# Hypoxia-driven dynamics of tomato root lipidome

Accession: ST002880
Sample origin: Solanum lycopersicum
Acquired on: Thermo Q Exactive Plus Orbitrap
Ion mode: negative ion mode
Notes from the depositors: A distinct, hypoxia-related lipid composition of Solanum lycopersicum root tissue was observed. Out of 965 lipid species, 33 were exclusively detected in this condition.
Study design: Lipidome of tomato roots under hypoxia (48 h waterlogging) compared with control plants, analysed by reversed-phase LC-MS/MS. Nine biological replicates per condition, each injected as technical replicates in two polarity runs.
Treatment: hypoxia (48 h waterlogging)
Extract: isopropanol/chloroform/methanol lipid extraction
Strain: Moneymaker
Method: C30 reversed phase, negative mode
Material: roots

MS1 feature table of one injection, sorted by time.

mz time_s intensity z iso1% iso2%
161.8930 737 6.2e4 - - -
164.8945 737 6.1e4 - - -
274.8959 737 5.5e4 - - -
417.8758 737 5.1e4 - - -
157.9000 737 4.9e4 - - -
118.9229 739 4.9e5 - - -
200.8582 739 4.6e5 - - -
118.9255 739 2.3e5 - - -
199.8504 739 2.1e5 - - -
162.8924 739 1.5e5 - - -
213.9102 739 1.3e5 - - -
201.8584 739 1.0e5 - - -
156.8938 739 9.2e4 - - -
666.4717 739 8.4e4 - - -
112.9977 739 8.4e4 - - -
754.5396 739 7.2e4 1 59 -
762.5060 739 6.3e4 1 54 -
340.8597 739 6.3e4 - - -
779.4989 739 5.7e4 - - -
187.1332 739 5.3e4 - - -
101.9323 741 4.6e5 - - -
134.8934 741 3.7e5 - - -
130.9277 741 2.6e5 - - -
226.9781 741 2.2e5 - - -
303.8985 741 2.2e5 1 20 -
259.9007 741 2.0e5 - - -
112.9808 741 1.9e5 - - -
112.9882 741 1.6e5 - - -
112.9458 741 1.5e5 - - -
115.9236 741 1.0e5 - - -
728.5245 741 1.0e5 1 46 -
159.8929 741 9.6e4 - - -
180.9726 741 8.9e4 - - -
116.9238 741 8.0e4 - - -
333.8560 741 7.5e4 - - -
115.9606 741 6.9e4 - - -
330.8570 741 6.9e4 - - -
206.8827 741 6.9e4 - - -
210.9159 741 6.5e4 - - -
578.4186 741 6.2e4 1 35 -
